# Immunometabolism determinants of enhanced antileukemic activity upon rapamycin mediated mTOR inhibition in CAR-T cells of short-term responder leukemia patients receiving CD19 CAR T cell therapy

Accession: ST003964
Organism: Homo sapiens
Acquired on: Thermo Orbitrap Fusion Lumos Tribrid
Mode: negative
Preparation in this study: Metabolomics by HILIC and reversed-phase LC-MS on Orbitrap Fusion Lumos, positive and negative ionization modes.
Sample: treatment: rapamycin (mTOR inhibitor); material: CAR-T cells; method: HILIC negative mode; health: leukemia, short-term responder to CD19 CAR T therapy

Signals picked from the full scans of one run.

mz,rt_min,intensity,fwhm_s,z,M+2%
194.9059,8.83,3.4e5,4,-,-
160.9076,8.83,3.3e5,29,-,-
164.8362,8.83,1.7e5,11,-,-
116.0100,8.83,1.2e5,12,-,-
170.0823,8.83,7.8e4,4,-,-
212.9271,8.83,5.1e4,3,-,-
118.9268,8.83,4.5e4,3,-,-
196.9019,8.83,4.4e4,3,-,-
219.8455,8.85,1.6e5,5,-,-
116.0040,8.85,1.2e5,4,-,-
256.8221,8.85,1.2e5,5,-,-
258.8190,8.85,1.1e5,5,-,-
221.8425,8.85,1.0e5,5,-,-
118.0010,8.85,8.1e4,4,-,-
132.9465,8.85,4.7e4,9,-,-
164.8393,8.86,2.2e5,12,-,-
162.8425,8.86,2.0e5,14,-,-
297.8692,8.86,1.1e5,4,-,-
78.9591,8.86,1.0e5,5,-,-
253.8269,8.86,9.4e4,5,-,-
144.8697,8.87,3.7e5,12,-,-
146.8668,8.87,3.6e5,11,-,-
261.8924,8.87,3.1e5,4,1,62
160.9356,8.87,2.9e5,12,-,-
96.9697,8.87,2.4e5,12,-,-
148.8638,8.87,1.3e5,11,-,-
299.8662,8.87,1.2e5,4,-,-
96.9221,8.87,1.1e5,41,-,-
110.8991,8.87,1.0e5,37,-,-
223.7983,8.87,4.3e4,4,-,-
301.8632,8.87,4.2e4,4,-,-
108.9020,8.88,1.4e5,39,-,-
166.8356,8.88,1.2e5,12,-,-
213.0171,8.88,1.2e5,11,-,-
238.9130,8.88,8.5e4,18,-,-
275.0360,8.88,7.8e4,19,-,-
118.9269,8.88,6.8e4,14,-,-
219.8554,8.88,5.5e4,17,-,-
130.8893,8.88,5.1e4,16,-,-
221.8525,8.88,4.8e4,18,-,-
215.0143,8.88,4.8e4,11,-,-
130.9963,8.89,3.8e5,11,-,-
239.9055,8.89,1.8e5,15,1,72
181.8377,8.89,7.2e4,10,-,-
198.0175,8.89,6.2e4,18,-,-
144.0667,8.89,5.2e4,6,-,-
109.0408,8.89,4.6e4,44,-,-
215.8609,8.89,4.3e4,10,-,-
156.8659,8.90,1.3e5,11,-,-
122.9758,8.90,7.5e4,55,-,-
227.0232,8.90,2.7e5,11,-,-
319.0560,8.90,1.2e5,15,-,-
179.8407,8.90,8.0e4,9,-,-
195.8071,8.90,6.3e4,4,-,-
413.0860,8.91,8.5e4,16,-,-
317.0589,8.92,9.4e4,12,-,-
151.8742,8.92,7.8e4,11,-,-
321.0530,8.92,6.6e4,11,-,-
415.0830,8.92,6.0e4,15,-,-
216.9813,8.92,5.8e4,4,-,-
226.0215,8.92,5.7e4,22,-,-
184.9273,8.92,5.4e4,15,-,-
132.9934,8.92,5.3e4,9,-,-
411.0889,8.92,5.1e4,17,-,-
507.1158,8.93,5.8e4,17,-,-
282.9847,8.93,4.7e4,21,-,-
111.0089,8.93,4.7e4,24,-,-
157.9083,8.93,4.6e4,11,-,-
509.1130,8.93,4.2e4,18,-,-
172.8425,8.94,3.1e5,9,-,-
174.8396,8.94,3.0e5,9,-,-
187.0977,8.94,9.6e4,12,-,-
134.8900,8.94,7.6e4,4,-,-
129.9945,8.94,5.4e4,10,-,-
154.8689,8.95,2.1e5,11,-,-
193.8156,8.95,2.1e5,16,-,-
176.8367,8.95,1.0e5,8,-,-
196.8114,8.95,7.3e4,16,-,-
224.0244,8.95,5.9e4,21,-,-
174.8286,8.95,5.3e4,15,-,-
134.9003,8.96,1.1e5,17,-,-
138.8901,8.96,1.0e5,18,-,-
136.8982,8.96,9.3e4,6,-,-
152.0024,8.96,6.9e4,11,-,-
157.8629,8.97,2.0e5,17,-,-
371.1048,8.97,8.3e4,55,-,-
134.8887,8.97,7.9e4,13,-,-
200.8055,8.97,5.2e4,16,-,-
209.9490,8.98,1.6e5,15,-,-
182.9301,8.98,1.4e5,12,1,-
123.9021,8.99,3.6e5,11,-,-
201.8021,9.00,4.3e5,16,-,-
169.8341,9.00,1.7e5,33,-,-
167.8367,9.00,1.3e5,31,-,-
137.8736,9.00,5.6e4,6,-,-
116.9341,9.00,4.6e4,9,-,-
139.8708,9.00,4.4e4,5,-,-
213.8893,9.01,1.6e5,5,-,-
215.8863,9.01,1.3e5,5,-,-
134.8977,9.02,1.0e5,4,-,-
134.9007,9.02,9.1e4,10,-,-
137.0226,9.03,1.2e5,5,-,-
115.0209,9.03,7.5e4,5,-,-
304.9883,9.03,4.2e4,24,-,-
273.0203,9.03,4.2e4,5,-,-
187.0420,9.04,3.2e5,4,1,-
99.9258,9.04,2.2e5,51,-,-
265.0500,9.04,8.9e4,8,-,-
186.0456,9.04,7.5e4,4,-,-
135.0270,9.04,5.0e4,5,-,-
161.9137,9.05,8.1e4,58,-,-
263.9498,9.06,5.1e5,21,-,-
171.9470,9.06,2.4e5,8,-,-
265.9470,9.06,1.6e5,22,-,-
206.1015,9.06,8.0e4,4,-,-
243.0623,9.06,7.4e4,4,-,-
116.9341,9.06,5.1e4,5,-,-
257.9837,9.06,4.2e4,6,-,-
165.0750,9.07,8.6e4,4,-,-
208.0809,9.07,4.1e4,4,-,-
97.9651,9.08,8.9e4,24,-,-
264.9507,9.08,5.0e4,22,-,-
250.0480,9.09,8.1e4,25,-,-
261.8129,9.09,8.1e4,15,-,-
171.8315,9.09,8.0e4,32,-,-
134.8887,9.10,4.8e4,5,-,-
118.9269,9.12,5.9e4,4,-,-
315.8336,9.12,4.3e4,7,-,-
177.9032,9.13,4.6e4,8,-,-
213.8798,9.14,1.3e5,8,-,-
87.0200,9.15,8.1e4,21,-,-
116.0099,9.15,6.8e4,2,-,-
223.7982,9.15,5.7e4,12,-,-
134.9011,9.15,5.4e4,7,-,-
215.8768,9.15,4.9e4,8,-,-
116.9341,9.16,6.5e4,9,-,-
87.0452,9.17,6.3e4,8,-,-
131.0350,9.18,4.5e5,5,1,-
252.0451,9.18,5.0e4,25,-,-
221.8005,9.18,4.8e4,9,-,-
144.9235,9.18,1.3e5,6,-,-
115.9207,9.18,1.3e5,6,-,-
100.9336,9.19,3.0e5,6,-,-
132.9235,9.20,6.7e4,5,-,-
100.9051,9.20,4.3e4,7,-,-
173.8857,9.20,4.2e4,27,-,-
179.0561,9.21,1.4e5,10,-,-
98.9069,9.21,1.4e5,9,-,-
113.0244,9.21,1.3e5,11,-,-
271.9630,9.21,1.3e5,7,-,-
143.0350,9.21,8.0e4,10,-,-
171.8887,9.21,7.0e4,25,-,-
161.0455,9.21,6.4e4,12,-,-
217.0360,9.21,5.1e4,8,-,-
293.0491,9.22,1.0e5,8,-,-
114.0197,9.22,6.5e4,62,-,-
242.0518,9.23,1.7e5,10,-,-
254.0801,9.23,7.9e4,4,-,-
71.0138,9.23,5.8e4,15,-,-
318.0292,9.23,4.7e4,5,-,-
281.0992,9.23,4.5e4,4,-,-
104.0100,9.24,3.6e5,10,-,-
101.0244,9.24,1.9e5,65,-,-
174.8871,9.24,4.5e4,47,-,-
127.0013,9.25,8.1e4,16,-,-
216.8537,9.25,5.6e4,41,-,-
269.0878,9.26,1.8e5,6,1,-
248.9733,9.27,6.2e4,64,-,-
299.8199,9.27,5.8e4,12,-,-
243.9680,9.28,2.3e5,7,1,-
91.0286,9.28,4.6e4,18,-,-
297.8229,9.29,8.6e4,13,-,-
116.0099,9.30,7.6e4,10,-,-
128.0353,9.30,4.9e4,28,-,-
257.9837,9.31,1.3e5,13,1,-
105.0162,9.31,4.2e4,9,-,-
137.0356,9.31,4.1e4,7,-,-
146.9830,9.32,5.1e4,18,-,-
127.0764,9.33,1.8e5,4,-,-
148.9912,9.33,7.2e4,15,-,-
173.0819,9.35,1.6e5,5,-,-
243.0096,9.37,7.1e4,63,-,-
171.0275,9.37,4.5e4,19,-,-
263.9402,9.38,4.6e4,33,-,-
221.0601,9.38,1.6e5,7,-,-
116.0099,9.38,8.4e4,6,-,-
262.9896,9.39,9.9e4,14,-,-
289.9083,9.39,5.3e4,17,-,-
336.8987,9.39,4.1e4,31,-,-
227.0592,9.40,4.4e4,14,-,-
152.8837,9.40,4.1e4,40,-,-
274.0868,9.41,1.4e5,6,1,-
116.9341,9.41,6.8e4,25,-,-
170.0822,9.41,6.7e4,20,-,-
288.9088,9.42,3.8e5,19,-,-
250.9816,9.42,3.4e5,16,-,-
249.0551,9.42,1.8e5,12,-,-
94.9807,9.42,1.5e5,50,-,-
252.9784,9.42,1.4e5,16,-,-
364.8894,9.42,1.2e5,21,1,-
